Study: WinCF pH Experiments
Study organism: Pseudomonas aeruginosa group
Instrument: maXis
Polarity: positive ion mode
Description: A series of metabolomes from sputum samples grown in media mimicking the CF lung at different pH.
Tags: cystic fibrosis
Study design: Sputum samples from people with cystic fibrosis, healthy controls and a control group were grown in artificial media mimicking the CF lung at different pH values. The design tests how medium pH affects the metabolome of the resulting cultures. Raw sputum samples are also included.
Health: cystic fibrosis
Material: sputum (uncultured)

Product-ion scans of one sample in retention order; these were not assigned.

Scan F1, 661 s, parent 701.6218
97.1346 | 6; 115.1440 | 4; 125.0371 | 5; 135.0420 | 6; 149.1813 | 5; 159.0122 | 5; 167.1535 | 5; 178.1205 | 6; 184.1288 | 100; 185.1339 | 7; 233.2554 | 6; 235.1234 | 5; 279.3426 | 4; 299.7726 | 6; 337.3751 | 8; 339.3896 | 26; 340.4079 | 5; 344.3578 | 5; 502.6605 | 4; 520.6250 | 5; 560.4708 | 7; 562.6804 | 8; 607.5886 | 4; 644.0499 | 5; 663.6475 | 6; 685.6447 | 20; 699.7747 | 4; 701.6207 | 31

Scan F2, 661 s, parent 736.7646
175.8540 | 7; 184.1259 | 100; 185.1233 | 7; 269.3264 | 7; 309.3274 | 7; 311.3867 | 6; 361.3831 | 6; 378.3963 | 5; 394.3629 | 10; 454.6570 | 4; 472.7608 | 7; 495.3989 | 5; 497.4865 | 5; 548.6733 | 5; 551.4850 | 12; 551.5223 | 7; 551.6064 | 6; 552.5750 | 8; 553.5037 | 6; 598.6641 | 5; 607.5786 | 15; 608.5776 | 6; 613.6069 | 5; 619.7535 | 4; 663.6559 | 11; 664.6510 | 13; 734.7264 | 7; 734.8849 | 6

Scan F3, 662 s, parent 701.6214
73.8861 | 5; 99.0169 | 5; 107.1166 | 8; 135.1599 | 5; 163.0462 | 5; 166.1476 | 7; 183.2244 | 6; 184.1278 | 100; 185.1295 | 6; 185.1644 | 6; 217.9893 | 5; 244.8988 | 7; 267.9384 | 7; 279.3448 | 7; 339.3902 | 25; 340.3802 | 11; 364.3645 | 10; 561.6719 | 6; 562.6610 | 6; 591.6944 | 7; 624.1463 | 6; 663.6419 | 5; 672.7225 | 6; 685.1652 | 5; 685.6433 | 12; 686.6520 | 20; 699.8715 | 6; 701.6238 | 61

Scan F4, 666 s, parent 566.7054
123.1337 | 13; 132.1266 | 16; 135.8983 | 15; 150.0535 | 13; 155.2009 | 14; 165.1143 | 13; 167.1538 | 12; 196.2388 | 14; 250.2913 | 22; 251.1601 | 13; 254.3196 | 35; 262.2931 | 50; 263.2989 | 22; 264.3077 | 33; 265.3100 | 17; 268.3381 | 29; 282.2799 | 13; 282.3156 | 32; 284.2990 | 13; 284.3355 | 100; 285.3357 | 14; 300.3329 | 35; 312.3767 | 14; 324.3954 | 13; 520.6495 | 19; 521.6646 | 36; 564.6995 | 32; 566.7118 | 15

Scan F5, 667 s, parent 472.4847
97.0779 | 4; 105.0718 | 5; 122.1072 | 6; 125.1327 | 4; 137.0110 | 4; 151.1043 | 4; 160.0889 | 7; 161.1319 | 4; 197.0790 | 5; 222.1870 | 4; 235.2414 | 5; 258.2727 | 4; 258.3142 | 4; 261.0755 | 4; 269.3040 | 5; 308.1267 | 4; 311.1172 | 4; 323.0307 | 6; 357.2306 | 4; 427.2635 | 5; 427.3589 | 4; 428.2338 | 4; 429.3245 | 5; 429.3698 | 4; 430.3259 | 5; 468.4611 | 5; 469.5201 | 4; 472.4856 | 100

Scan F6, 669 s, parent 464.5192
119.0886 | 7; 124.0834 | 7; 128.0694 | 7; 140.0809 | 6; 166.1156 | 6; 181.1197 | 8; 209.1749 | 10; 214.2522 | 7; 240.2683 | 6; 242.2850 | 7; 259.0596 | 6; 268.3038 | 8; 270.2836 | 8; 270.3195 | 9; 319.1879 | 6; 327.2068 | 8; 344.2138 | 6; 367.4052 | 8; 398.2724 | 8; 401.3009 | 7; 406.2458 | 7; 419.3181 | 7; 441.6574 | 7; 445.3915 | 6; 448.4929 | 7; 462.3212 | 6; 462.4664 | 12; 464.5179 | 100

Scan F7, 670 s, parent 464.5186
109.1034 | 7; 124.0878 | 7; 136.0891 | 10; 153.1319 | 8; 154.0952 | 9; 157.0829 | 8; 161.0917 | 8; 195.0947 | 8; 198.2195 | 7; 199.1301 | 7; 214.2550 | 9; 215.2498 | 9; 242.2788 | 7; 263.1193 | 8; 266.2886 | 8; 269.3040 | 7; 270.3111 | 18; 312.3249 | 7; 350.3740 | 7; 360.2015 | 8; 361.9125 | 8; 363.9082 | 8; 379.3966 | 9; 390.3033 | 7; 419.2651 | 7; 423.0753 | 8; 461.9579 | 8; 464.5186 | 100

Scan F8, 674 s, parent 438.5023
124.0877 | 3; 130.1562 | 3; 138.1372 | 3; 148.1042 | 3; 153.8065 | 3; 165.1944 | 3; 198.2172 | 4; 214.2608 | 4; 215.2568 | 3; 228.2306 | 3; 230.8869 | 3; 242.2551 | 4; 242.2801 | 6; 254.2825 | 2; 279.1588 | 4; 280.3025 | 2; 284.2933 | 8; 285.2972 | 6; 293.1049 | 3; 295.1743 | 3; 312.3246 | 2; 313.3336 | 3; 321.3183 | 2; 417.3377 | 2; 424.2536 | 2; 428.2381 | 4; 436.3135 | 2; 438.5020 | 100

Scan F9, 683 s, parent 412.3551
119.0881 | 7; 124.0851 | 6; 129.1238 | 5; 140.1391 | 6; 149.0972 | 6; 158.1519 | 26; 161.1062 | 7; 165.1223 | 9; 172.1664 | 14; 187.0939 | 6; 200.1066 | 7; 207.1693 | 9; 228.1008 | 6; 229.1588 | 6; 242.2804 | 4; 256.2666 | 5; 257.2221 | 5; 268.1592 | 6; 268.2992 | 6; 270.2792 | 7; 281.3075 | 8; 322.8941 | 6; 365.1743 | 5; 369.2539 | 5; 396.4203 | 5; 406.4203 | 6; 410.4309 | 19; 412.3545 | 100

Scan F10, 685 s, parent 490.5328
97.0741 | 20; 97.1018 | 14; 109.0971 | 19; 124.0926 | 17; 135.0013 | 16; 135.1191 | 23; 138.1022 | 20; 166.1000 | 21; 190.1208 | 14; 212.2129 | 18; 223.2047 | 21; 252.2724 | 18; 257.1433 | 18; 270.2736 | 18; 270.3128 | 19; 287.2674 | 22; 294.3110 | 16; 348.3564 | 22; 364.3517 | 16; 406.4497 | 17; 443.3923 | 16; 445.2150 | 17; 446.4489 | 18; 448.2567 | 15; 470.4642 | 15; 474.4631 | 15; 488.2328 | 22; 490.5334 | 100

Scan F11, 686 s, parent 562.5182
124.0891 | 13; 125.0821 | 12; 127.1514 | 13; 149.0229 | 15; 161.1325 | 16; 228.2314 | 12; 254.2992 | 18; 256.2588 | 14; 267.2666 | 13; 270.3139 | 14; 282.3188 | 34; 284.2988 | 35; 296.3333 | 13; 297.2177 | 13; 297.2965 | 13; 298.3530 | 15; 308.2989 | 13; 312.3257 | 12; 351.1828 | 17; 438.4102 | 13; 478.5282 | 12; 492.5526 | 12; 510.5551 | 25; 520.5915 | 16; 543.5487 | 12; 559.4196 | 12; 560.6028 | 17; 562.5157 | 100

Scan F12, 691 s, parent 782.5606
134.8945 | 11; 146.9804 | 10; 162.9987 | 10; 167.1230 | 15; 172.0593 | 9; 173.1509 | 9; 184.0725 | 100; 185.0720 | 10; 207.9957 | 9; 208.8605 | 10; 213.1076 | 9; 233.1749 | 11; 467.5361 | 11; 481.5031 | 10; 523.5540 | 9; 575.5095 | 12; 597.4722 | 10; 599.4905 | 11; 600.4857 | 15; 685.4443 | 12; 685.5848 | 10; 721.4770 | 27; 721.6364 | 12; 723.4821 | 15; 724.5013 | 12; 725.4746 | 11; 780.5463 | 26; 782.5659 | 24

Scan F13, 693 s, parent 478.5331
200.1966 | 13; 200.2191 | 10; 212.2383 | 8; 214.2644 | 11; 217.1868 | 9; 224.1999 | 9; 226.2524 | 17; 240.2685 | 9; 242.2865 | 9; 252.2262 | 11; 254.2843 | 32; 256.2583 | 24; 258.2755 | 29; 258.3040 | 10; 268.2946 | 11; 270.3197 | 9; 282.3153 | 14; 284.3254 | 9; 286.3105 | 10; 288.1667 | 8; 296.3220 | 11; 303.1011 | 13; 406.7450 | 8; 433.8659 | 10; 463.0119 | 9; 464.5177 | 18; 475.8370 | 8; 476.4839 | 100

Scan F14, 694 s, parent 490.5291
96.0912 | 26; 101.0421 | 13; 110.0268 | 24; 125.1280 | 42; 163.1437 | 15; 201.0949 | 20; 205.1232 | 17; 242.2843 | 39; 243.2827 | 20; 244.2648 | 12; 254.2723 | 19; 257.3052 | 31; 270.3171 | 64; 271.3163 | 11; 305.2924 | 15; 307.8330 | 20; 349.3727 | 16; 435.2460 | 20; 445.3396 | 15; 446.3385 | 19; 470.4241 | 22; 477.2607 | 15; 484.4615 | 12; 487.4249 | 16; 488.3632 | 16; 488.4027 | 14; 488.4730 | 12; 490.5339 | 100

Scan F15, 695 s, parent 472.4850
102.0534 | 7; 105.0755 | 9; 124.0849 | 6; 125.0878 | 6; 135.1093 | 8; 214.0808 | 6; 219.2066 | 7; 268.1393 | 5; 269.3059 | 6; 289.0815 | 6; 314.3429 | 6; 345.2268 | 5; 347.2945 | 5; 355.2109 | 6; 358.3347 | 5; 360.2374 | 7; 378.4079 | 6; 427.3441 | 7; 436.3324 | 8; 438.9022 | 5; 441.3793 | 8; 448.4525 | 8; 469.5416 | 17; 470.4620 | 7; 470.5298 | 9; 470.6949 | 6; 470.9235 | 6; 472.4849 | 100

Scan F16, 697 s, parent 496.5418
123.1211 | 6; 173.0747 | 6; 175.1099 | 6; 193.1988 | 7; 208.0966 | 7; 240.2663 | 8; 241.0559 | 7; 242.2517 | 6; 244.2637 | 6; 254.2815 | 21; 258.2890 | 8; 268.3005 | 8; 269.2564 | 6; 270.3109 | 9; 272.2961 | 6; 282.3186 | 9; 283.3239 | 6; 286.3018 | 6; 324.3556 | 11; 397.4208 | 6; 405.3377 | 6; 417.1320 | 6; 478.5284 | 15; 493.5475 | 15; 494.2572 | 6; 494.4685 | 6; 494.5595 | 100; 496.5423 | 56

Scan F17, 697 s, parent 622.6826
133.0995 | 19; 160.0352 | 14; 177.1120 | 15; 249.2691 | 13; 254.2809 | 35; 264.2664 | 13; 266.2843 | 15; 269.2629 | 16; 282.3133 | 100; 283.3108 | 22; 284.2933 | 20; 285.2980 | 29; 296.3210 | 13; 297.3312 | 13; 340.1701 | 15; 385.1729 | 14; 494.5746 | 13; 495.5455 | 14; 512.5770 | 14; 520.5789 | 17; 521.5884 | 15; 569.5725 | 13; 579.5879 | 13; 588.6147 | 15; 604.6144 | 16; 606.6125 | 20; 619.6958 | 13; 620.6638 | 17

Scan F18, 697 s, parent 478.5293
165.0145 | 14; 212.2404 | 13; 214.2171 | 13; 226.2446 | 16; 228.2321 | 13; 242.2843 | 14; 243.2923 | 16; 254.2829 | 100; 256.2943 | 16; 258.2752 | 41; 270.2783 | 13; 280.2587 | 15; 281.7969 | 14; 282.3177 | 35; 286.3042 | 13; 321.1808 | 14; 373.6544 | 16; 393.0226 | 17; 429.0749 | 17; 431.8793 | 14; 436.4971 | 13; 440.5185 | 13; 451.3692 | 14; 462.5081 | 15; 464.5140 | 38; 475.1549 | 13; 476.4815 | 86; 478.5310 | 48

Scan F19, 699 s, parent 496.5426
149.0726 | 5; 226.2553 | 4; 240.2645 | 7; 242.2754 | 5; 244.2237 | 4; 254.2836 | 8; 258.2772 | 8; 268.3000 | 10; 268.3345 | 5; 270.3075 | 5; 282.3158 | 4; 284.2896 | 9; 296.3254 | 4; 325.3412 | 5; 368.3789 | 5; 376.3957 | 5; 380.4093 | 4; 403.0244 | 5; 438.3065 | 4; 464.5092 | 5; 478.4920 | 4; 478.5392 | 14; 482.9694 | 4; 484.9021 | 5; 493.5438 | 8; 494.2924 | 5; 494.5610 | 100; 496.5419 | 76

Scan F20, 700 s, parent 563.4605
109.1027 | 9; 116.0747 | 9; 164.9100 | 10; 183.1735 | 9; 194.2005 | 10; 200.1962 | 9; 240.2662 | 13; 254.2835 | 22; 268.3020 | 16; 282.3133 | 100; 284.2954 | 22; 286.3081 | 9; 296.3278 | 8; 300.2797 | 10; 334.2937 | 11; 437.4829 | 11; 471.4797 | 10; 478.5417 | 16; 486.1373 | 9; 492.5626 | 10; 496.5311 | 9; 510.5563 | 29; 516.4869 | 9; 518.5670 | 9; 520.5767 | 18; 531.5846 | 9; 549.3430 | 8; 560.5813 | 10

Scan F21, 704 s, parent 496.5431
124.0875 | 6; 135.0034 | 6; 151.1066 | 6; 203.0957 | 8; 240.2684 | 9; 242.2477 | 7; 243.2842 | 5; 254.2827 | 19; 258.2783 | 7; 268.3021 | 11; 270.2765 | 12; 272.2910 | 5; 273.2879 | 5; 279.2314 | 6; 282.3130 | 18; 294.3125 | 5; 294.9485 | 5; 349.0498 | 7; 361.2993 | 7; 449.3887 | 6; 453.1892 | 5; 478.4876 | 10; 478.5267 | 17; 478.5734 | 6; 493.5520 | 20; 494.4842 | 9; 494.5634 | 97; 496.5442 | 100

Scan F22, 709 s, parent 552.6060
226.2509 | 23; 254.2827 | 73; 255.2838 | 10; 256.2587 | 14; 268.2934 | 12; 270.2785 | 27; 270.3106 | 12; 282.3152 | 100; 283.2613 | 12; 283.3206 | 45; 284.2665 | 12; 284.2990 | 10; 296.3285 | 11; 310.3112 | 10; 311.2941 | 50; 312.2944 | 12; 452.4857 | 10; 464.5165 | 35; 482.5287 | 13; 492.5468 | 30; 493.5469 | 18; 520.5809 | 19; 521.5881 | 13; 534.5598 | 18; 535.5631 | 23; 550.5980 | 35; 550.6136 | 22; 552.6054 | 28

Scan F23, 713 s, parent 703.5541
96.0914 | 8; 124.0866 | 9; 124.9971 | 10; 127.1441 | 9; 177.1607 | 12; 184.0093 | 8; 184.0717 | 100; 186.0887 | 8; 233.2275 | 8; 249.1375 | 8; 249.1890 | 8; 251.1572 | 10; 256.2650 | 9; 283.2672 | 14; 303.1469 | 8; 321.2391 | 8; 332.3102 | 9; 339.2885 | 60; 340.2955 | 23; 364.2668 | 11; 453.4987 | 8; 466.5326 | 9; 467.5439 | 15; 510.5774 | 8; 561.5149 | 13; 701.5269 | 10; 701.6511 | 8; 703.5502 | 36

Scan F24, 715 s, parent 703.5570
107.0889 | 18; 118.0885 | 10; 123.1243 | 11; 127.9997 | 11; 148.1237 | 10; 184.0730 | 100; 184.1180 | 12; 205.1182 | 10; 249.1831 | 10; 279.2673 | 12; 283.2650 | 10; 293.1393 | 8; 308.2911 | 9; 313.2636 | 9; 320.2932 | 9; 323.2027 | 9; 335.2632 | 9; 337.8194 | 9; 339.2896 | 81; 340.2900 | 20; 364.2604 | 14; 366.2706 | 11; 465.5022 | 11; 466.5355 | 28; 467.5502 | 9; 525.9794 | 12; 563.5537 | 11; 680.8812 | 9

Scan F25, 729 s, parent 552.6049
226.2504 | 11; 240.2654 | 12; 254.2815 | 50; 255.2885 | 15; 266.2792 | 23; 268.3068 | 13; 270.2762 | 12; 270.3142 | 18; 271.3155 | 7; 282.3129 | 100; 283.3138 | 16; 284.2863 | 14; 285.3012 | 7; 464.5133 | 17; 482.5248 | 8; 492.5518 | 10; 494.5461 | 9; 508.5417 | 8; 509.5559 | 10; 510.5620 | 8; 510.6215 | 7; 521.5854 | 10; 534.5606 | 12; 535.5523 | 8; 536.5631 | 8; 550.5877 | 22; 550.6178 | 17; 552.6065 | 14

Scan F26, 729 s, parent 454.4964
101.0579 | 9; 132.0973 | 8; 140.1460 | 9; 171.0050 | 8; 187.0301 | 9; 198.2173 | 16; 202.2406 | 10; 214.1187 | 8; 214.2473 | 9; 226.2509 | 35; 227.2585 | 19; 230.2451 | 10; 231.2530 | 8; 251.1531 | 8; 254.2843 | 36; 256.2600 | 9; 282.3137 | 24; 316.2950 | 9; 347.6985 | 10; 348.2287 | 9; 348.8559 | 10; 377.3261 | 8; 411.3195 | 9; 436.4849 | 11; 437.4862 | 13; 452.4763 | 22; 452.5147 | 13; 454.4937 | 100

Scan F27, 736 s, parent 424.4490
109.1051 | 10; 138.1087 | 12; 146.9835 | 11; 152.1049 | 7; 172.1684 | 36; 173.1760 | 18; 174.1937 | 9; 186.1804 | 9; 187.0602 | 7; 200.2006 | 12; 200.2501 | 8; 201.2048 | 14; 221.0059 | 8; 228.2277 | 21; 228.2570 | 7; 241.0506 | 7; 251.0872 | 8; 256.2587 | 13; 272.3059 | 10; 294.2419 | 12; 296.2810 | 9; 296.3274 | 26; 297.3344 | 8; 308.3214 | 7; 322.1588 | 13; 367.2361 | 7; 382.0636 | 8; 424.4508 | 100

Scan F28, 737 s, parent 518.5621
93.0679 | 13; 123.1172 | 14; 124.0891 | 16; 124.8457 | 12; 173.1302 | 13; 193.1940 | 18; 265.2733 | 14; 270.2760 | 12; 270.3099 | 12; 272.2928 | 19; 279.2510 | 18; 280.2894 | 12; 284.3027 | 21; 304.1957 | 13; 367.1866 | 20; 402.1120 | 13; 445.3310 | 20; 445.3771 | 12; 461.3881 | 16; 462.7982 | 14; 501.0026 | 16; 501.4743 | 15; 511.4904 | 14; 514.4167 | 14; 515.5397 | 40; 516.4023 | 27; 516.5450 | 26; 518.5605 | 100

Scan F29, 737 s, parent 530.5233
105.0731 | 11; 123.1144 | 13; 165.0143 | 13; 177.1092 | 11; 259.2845 | 17; 291.2340 | 11; 309.1337 | 13; 324.2156 | 8; 359.2258 | 8; 360.2060 | 10; 361.2480 | 10; 419.4122 | 14; 428.2965 | 8; 437.5068 | 15; 441.2108 | 10; 441.3611 | 12; 456.7776 | 8; 473.3190 | 9; 485.4351 | 8; 486.3991 | 11; 488.4705 | 12; 503.2228 | 8; 527.3981 | 8; 527.5305 | 9; 528.3563 | 9; 528.5465 | 33; 528.6074 | 13; 530.5239 | 100

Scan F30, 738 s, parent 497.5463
85.0688 | 20; 123.0416 | 14; 129.8991 | 13; 175.0939 | 16; 184.2048 | 13; 199.2265 | 13; 225.2388 | 13; 245.2617 | 13; 254.2795 | 30; 258.2765 | 15; 259.2710 | 13; 260.2809 | 15; 271.2756 | 14; 272.2882 | 39; 281.0896 | 16; 281.7432 | 13; 282.3118 | 27; 341.3623 | 13; 424.6513 | 16; 435.4097 | 13; 442.3807 | 16; 452.4293 | 12; 478.5264 | 25; 479.5233 | 18; 494.5166 | 21; 494.5609 | 77; 495.5642 | 100; 497.5435 | 33

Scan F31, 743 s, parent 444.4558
121.0637 | 5; 122.1026 | 5; 135.1142 | 6; 158.1530 | 4; 161.0433 | 8; 163.0981 | 4; 199.0537 | 4; 229.0988 | 4; 241.7580 | 7; 248.0916 | 6; 273.1694 | 3; 287.3173 | 7; 336.8108 | 4; 338.9848 | 3; 341.2026 | 6; 389.2190 | 3; 401.2996 | 3; 417.2556 | 5; 419.8665 | 6; 427.3738 | 6; 428.3524 | 4; 441.3845 | 5; 441.4889 | 4; 442.4626 | 14; 444.4534 | 100

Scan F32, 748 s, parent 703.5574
95.0865 | 9; 104.1077 | 8; 109.1090 | 7; 111.1155 | 7; 125.0943 | 8; 135.0029 | 11; 137.0732 | 9; 145.0831 | 8; 147.1205 | 7; 184.0719 | 100; 185.0767 | 9; 186.0796 | 8; 195.1435 | 7; 197.2204 | 8; 219.2057 | 7; 221.1384 | 8; 266.2693 | 9; 279.2643 | 8; 313.2841 | 7; 335.1374 | 7; 339.2843 | 50; 340.2921 | 11; 364.2634 | 8; 382.2998 | 10; 407.3256 | 8; 420.2970 | 9; 509.5487 | 13; 561.5499 | 7

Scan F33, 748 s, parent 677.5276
107.0590 | 23; 147.1141 | 45; 148.0981 | 23; 155.0642 | 41; 166.0953 | 100; 168.1136 | 27; 172.0739 | 33; 205.0173 | 25; 216.9228 | 23; 264.2649 | 41; 283.2841 | 27; 293.3018 | 26; 327.3126 | 23; 334.9991 | 27; 381.1306 | 86; 383.3131 | 33; 395.1579 | 29; 421.2920 | 23; 437.1908 | 61; 457.1612 | 27; 466.5379 | 31; 467.5360 | 26; 510.5535 | 29; 513.2260 | 47; 523.4659 | 24; 660.6454 | 27; 675.5026 | 32; 677.5248 | 93

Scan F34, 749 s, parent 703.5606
121.1024 | 14; 124.0721 | 17; 125.0015 | 15; 134.0582 | 11; 137.9636 | 12; 166.0972 | 24; 184.0721 | 100; 185.0726 | 10; 195.1210 | 12; 200.1098 | 12; 205.1064 | 12; 217.1873 | 15; 261.2231 | 15; 265.2479 | 13; 279.2648 | 12; 282.3125 | 11; 284.9639 | 11; 287.3075 | 13; 313.2770 | 11; 339.2851 | 92; 340.2883 | 43; 377.2732 | 11; 383.0129 | 12; 391.3045 | 16; 466.5354 | 12; 561.5204 | 23; 565.5626 | 13; 583.5410 | 15

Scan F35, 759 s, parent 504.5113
88.0781 | 11; 124.1161 | 9; 132.1065 | 10; 160.1162 | 12; 168.1836 | 13; 225.0847 | 10; 226.8446 | 10; 228.2479 | 10; 242.2800 | 11; 254.2816 | 11; 256.2672 | 8; 284.2939 | 9; 300.1667 | 9; 303.1599 | 9; 324.3315 | 9; 331.2520 | 8; 349.1495 | 9; 360.3057 | 12; 371.1776 | 10; 391.2683 | 12; 437.2302 | 10; 439.1984 | 9; 455.1710 | 10; 458.8893 | 12; 461.3164 | 10; 501.5225 | 13; 502.3871 | 9; 504.5110 | 100

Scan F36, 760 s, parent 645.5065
137.1131 | 7; 166.0919 | 5; 189.0638 | 6; 215.0654 | 5; 236.2327 | 6; 247.2375 | 6; 249.2638 | 5; 252.2681 | 9; 254.2438 | 5; 261.1135 | 5; 262.2453 | 6; 264.2663 | 100; 265.2678 | 7; 282.2801 | 18; 284.2861 | 7; 305.2593 | 7; 311.2884 | 5; 339.2855 | 9; 364.2748 | 5; 381.2941 | 6; 437.3635 | 5; 527.4008 | 6; 535.4633 | 7; 557.4316 | 7; 630.6227 | 11; 643.5245 | 12; 643.6790 | 12; 645.5061 | 20

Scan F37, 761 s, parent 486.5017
124.0962 | 10; 138.0995 | 7; 147.1161 | 13; 148.0361 | 7; 149.0827 | 7; 170.9610 | 8; 209.1138 | 7; 216.9234 | 8; 227.2428 | 8; 254.2850 | 7; 255.2862 | 16; 259.2819 | 15; 259.3192 | 8; 264.2805 | 9; 282.3322 | 9; 283.3116 | 8; 317.1338 | 8; 362.2404 | 7; 443.4221 | 7; 449.1523 | 7; 465.5251 | 8; 466.5264 | 10; 483.4189 | 8; 483.4731 | 7; 483.5316 | 100; 484.2165 | 7; 484.5367 | 55; 486.5018 | 49

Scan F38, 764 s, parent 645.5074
105.0721 | 9; 124.0902 | 7; 138.1025 | 8; 164.1056 | 8; 175.1509 | 10; 180.1155 | 8; 236.2324 | 8; 254.2546 | 8; 263.2939 | 9; 264.2682 | 100; 265.2707 | 10; 266.2793 | 8; 270.2807 | 7; 279.2758 | 8; 280.2632 | 7; 282.3144 | 8; 283.2770 | 8; 342.3001 | 7; 353.1931 | 8; 383.3139 | 9; 409.1682 | 7; 524.5770 | 9; 535.4775 | 10; 591.4929 | 10; 630.6168 | 8; 642.4307 | 8; 643.5229 | 10; 645.5059 | 10

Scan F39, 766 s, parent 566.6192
149.1311 | 7; 239.0393 | 7; 240.2637 | 7; 249.1004 | 6; 254.2846 | 19; 255.2841 | 10; 256.2657 | 9; 266.2765 | 14; 268.3000 | 21; 282.2748 | 22; 282.3136 | 100; 283.3200 | 17; 284.2917 | 39; 285.2964 | 9; 286.3018 | 9; 292.2979 | 6; 294.3064 | 7; 296.2565 | 6; 300.2901 | 30; 338.3730 | 6; 510.5605 | 30; 511.5596 | 7; 520.5828 | 17; 521.5881 | 13; 522.5819 | 10; 550.5527 | 11; 564.6016 | 17; 566.6182 | 26

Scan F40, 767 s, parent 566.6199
95.0882 | 8; 167.0922 | 7; 170.1897 | 7; 198.2240 | 7; 240.2666 | 9; 254.2833 | 26; 266.2805 | 13; 268.2952 | 9; 270.2756 | 8; 282.2757 | 17; 282.3144 | 100; 283.2835 | 10; 283.3121 | 16; 284.2922 | 74; 296.3216 | 8; 300.2823 | 25; 301.2882 | 8; 310.3136 | 9; 312.3215 | 8; 328.3214 | 13; 510.5606 | 26; 511.5553 | 13; 520.5807 | 22; 548.5995 | 9; 550.5476 | 16; 564.6059 | 11; 564.6791 | 13; 566.6219 | 28

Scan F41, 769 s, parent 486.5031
121.0678 | 11; 146.8820 | 12; 172.0462 | 8; 173.1090 | 12; 223.2065 | 13; 227.2500 | 9; 230.2425 | 17; 254.2856 | 12; 255.2861 | 36; 258.2776 | 17; 260.2813 | 9; 269.0775 | 8; 282.3220 | 9; 283.3110 | 9; 284.3257 | 11; 286.3017 | 9; 287.3165 | 8; 310.3450 | 15; 362.1337 | 9; 375.3169 | 10; 403.3159 | 10; 437.5039 | 11; 465.5151 | 23; 467.3799 | 9; 480.6876 | 10; 483.5300 | 70; 484.5349 | 70; 486.4985 | 100

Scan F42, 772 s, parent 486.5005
123.1149 | 11; 124.0872 | 22; 133.8922 | 13; 178.0847 | 10; 183.9818 | 14; 227.2510 | 21; 231.2524 | 14; 255.2849 | 18; 255.3223 | 10; 258.2785 | 14; 259.2873 | 23; 282.3152 | 13; 283.3167 | 18; 284.3177 | 13; 286.3137 | 15; 287.3000 | 16; 297.3287 | 11; 301.1420 | 12; 328.2740 | 11; 396.1115 | 13; 421.2274 | 12; 443.3907 | 11; 465.5236 | 12; 482.2453 | 12; 483.5316 | 74; 484.4522 | 11; 484.5342 | 100; 486.5025 | 78

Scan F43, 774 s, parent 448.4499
88.0298 | 7; 97.0680 | 8; 123.1240 | 6; 139.0379 | 6; 141.1364 | 6; 163.0931 | 11; 166.0921 | 9; 167.1209 | 9; 177.1103 | 8; 198.2190 | 5; 207.2098 | 9; 247.0222 | 6; 247.1221 | 7; 288.0963 | 6; 307.1920 | 9; 308.2974 | 6; 315.1938 | 7; 335.2915 | 9; 346.3627 | 11; 401.2983 | 9; 403.3260 | 7; 413.3024 | 6; 420.4630 | 7; 445.4597 | 18; 446.3810 | 7; 446.4571 | 13; 446.5238 | 9; 448.4519 | 100

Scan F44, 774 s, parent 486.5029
127.1463 | 12; 151.0846 | 10; 167.0644 | 9; 191.0096 | 11; 227.2551 | 9; 229.2765 | 9; 232.2569 | 11; 245.1077 | 11; 252.2670 | 11; 254.2911 | 15; 255.2902 | 30; 256.2893 | 9; 258.2798 | 18; 260.2937 | 9; 271.3329 | 13; 272.3194 | 9; 283.3216 | 15; 284.3171 | 12; 286.3086 | 11; 286.3379 | 15; 386.3501 | 10; 444.3506 | 9; 465.5178 | 32; 466.5220 | 11; 474.4687 | 11; 483.5299 | 100; 484.5348 | 60; 486.5056 | 75

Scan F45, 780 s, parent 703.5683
67.0422 | 4; 124.0863 | 4; 125.0018 | 6; 166.0981 | 19; 184.0738 | 100; 185.0781 | 10; 256.2901 | 4; 262.2626 | 4; 265.2454 | 4; 271.3174 | 4; 311.2687 | 5; 313.2895 | 5; 339.2882 | 46; 340.2941 | 17; 343.9854 | 4; 348.2271 | 4; 364.2601 | 6; 365.2687 | 6; 393.2545 | 4; 426.4596 | 6; 447.3657 | 4; 482.5248 | 6; 493.3594 | 5; 561.5168 | 6; 561.5283 | 6; 562.5367 | 7; 564.5503 | 4; 634.4977 | 4

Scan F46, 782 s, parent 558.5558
124.0851 | 10; 133.0884 | 14; 166.0995 | 14; 226.9434 | 11; 237.1042 | 9; 245.1041 | 15; 258.2912 | 10; 270.2563 | 12; 272.2894 | 12; 277.2151 | 10; 278.1559 | 15; 287.9541 | 9; 289.9849 | 9; 290.1745 | 15; 305.1151 | 9; 327.2377 | 10; 357.0681 | 11; 418.2791 | 9; 418.3116 | 11; 466.4958 | 9; 482.4987 | 10; 510.3535 | 10; 518.1698 | 14; 541.5352 | 10; 555.5205 | 12; 556.5626 | 9; 556.5939 | 15; 558.5553 | 100

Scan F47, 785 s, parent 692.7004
91.1051 | 14; 154.1043 | 11; 154.1364 | 13; 155.0929 | 11; 155.1127 | 16; 156.1070 | 15; 157.0821 | 14; 184.0721 | 100; 195.0021 | 17; 209.1020 | 12; 211.7663 | 14; 250.8728 | 12; 254.1610 | 16; 256.0977 | 11; 263.2257 | 13; 309.2711 | 12; 313.2796 | 11; 336.0554 | 12; 339.2990 | 11; 340.2773 | 12; 342.2896 | 14; 366.3600 | 14; 377.0597 | 14; 468.2056 | 12; 511.6021 | 13; 532.5389 | 11; 567.1523 | 13; 690.7678 | 11

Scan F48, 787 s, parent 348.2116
48.0294 | 9; 107.0631 | 8; 121.0765 | 6; 124.0870 | 10; 131.0580 | 7; 143.8837 | 6; 148.0860 | 43; 148.1082 | 8; 149.0773 | 6; 164.9304 | 7; 165.1133 | 6; 166.0940 | 6; 172.0800 | 6; 181.0891 | 6; 183.0901 | 6; 189.1125 | 6; 206.1344 | 13; 207.1256 | 9; 207.1326 | 8; 212.1162 | 5; 230.1371 | 100; 231.1404 | 19; 239.1373 | 5; 248.1467 | 17; 251.1181 | 7; 264.1569 | 6; 269.1230 | 7; 305.1526 | 8

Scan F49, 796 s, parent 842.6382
126.0524 | 5; 165.1069 | 4; 184.0731 | 100; 184.9915 | 6; 185.0741 | 12; 205.0917 | 9; 207.9998 | 5; 288.9230 | 6; 379.2634 | 5; 381.1742 | 5; 399.0207 | 5; 478.3465 | 5; 500.2197 | 5; 582.2488 | 5; 626.5353 | 6; 652.6801 | 6; 661.6075 | 6; 675.5515 | 5; 697.5142 | 6; 725.5623 | 5; 726.5483 | 6; 782.5591 | 9; 784.5851 | 17; 785.5807 | 9; 786.6046 | 8; 788.6108 | 6; 788.6715 | 6; 839.6602 | 5

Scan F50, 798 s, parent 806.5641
120.0836 | 6; 125.0012 | 4; 125.0257 | 6; 159.1117 | 4; 177.0729 | 5; 184.0730 | 100; 185.0772 | 15; 189.0528 | 4; 267.2616 | 4; 386.2791 | 4; 387.6829 | 4; 445.7589 | 5; 454.4970 | 4; 476.3295 | 5; 482.2804 | 4; 504.3093 | 5; 506.2798 | 4; 519.2043 | 7; 527.3275 | 4; 535.7783 | 7; 576.7508 | 4; 623.4956 | 5; 628.9509 | 4; 641.6616 | 4; 661.6384 | 4; 662.7842 | 4; 726.5744 | 4; 804.6558 | 6

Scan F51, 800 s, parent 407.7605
161.9625 | 24; 184.0696 | 30; 232.9232 | 28; 236.0187 | 26; 242.0513 | 25; 248.8952 | 27; 255.9229 | 22; 266.1447 | 22; 267.1379 | 22; 311.1894 | 34; 313.1987 | 49; 320.8896 | 24; 329.1961 | 57; 331.2115 | 100; 333.1504 | 35; 335.1632 | 98; 336.1647 | 27; 337.1904 | 25; 337.3759 | 24; 339.2170 | 26; 345.3342 | 22; 348.2511 | 25; 355.1902 | 34; 357.2520 | 37; 367.1853 | 39; 371.2464 | 26; 373.7823 | 24; 402.2472 | 22

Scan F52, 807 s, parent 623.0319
112.0901 | 27; 147.0607 | 30; 171.1197 | 34; 174.0758 | 31; 175.0633 | 32; 225.0372 | 25; 248.9721 | 27; 274.8969 | 25; 300.9217 | 25; 342.8127 | 33; 350.8345 | 26; 360.9742 | 34; 378.9309 | 26; 393.9661 | 26; 394.7601 | 26; 401.1045 | 28; 476.6617 | 27; 477.9950 | 38; 482.8835 | 25; 485.4027 | 31; 489.5633 | 31; 536.2850 | 36; 540.0082 | 35; 540.9859 | 28; 541.0275 | 35; 556.8806 | 35; 568.6550 | 26; 623.0280 | 100
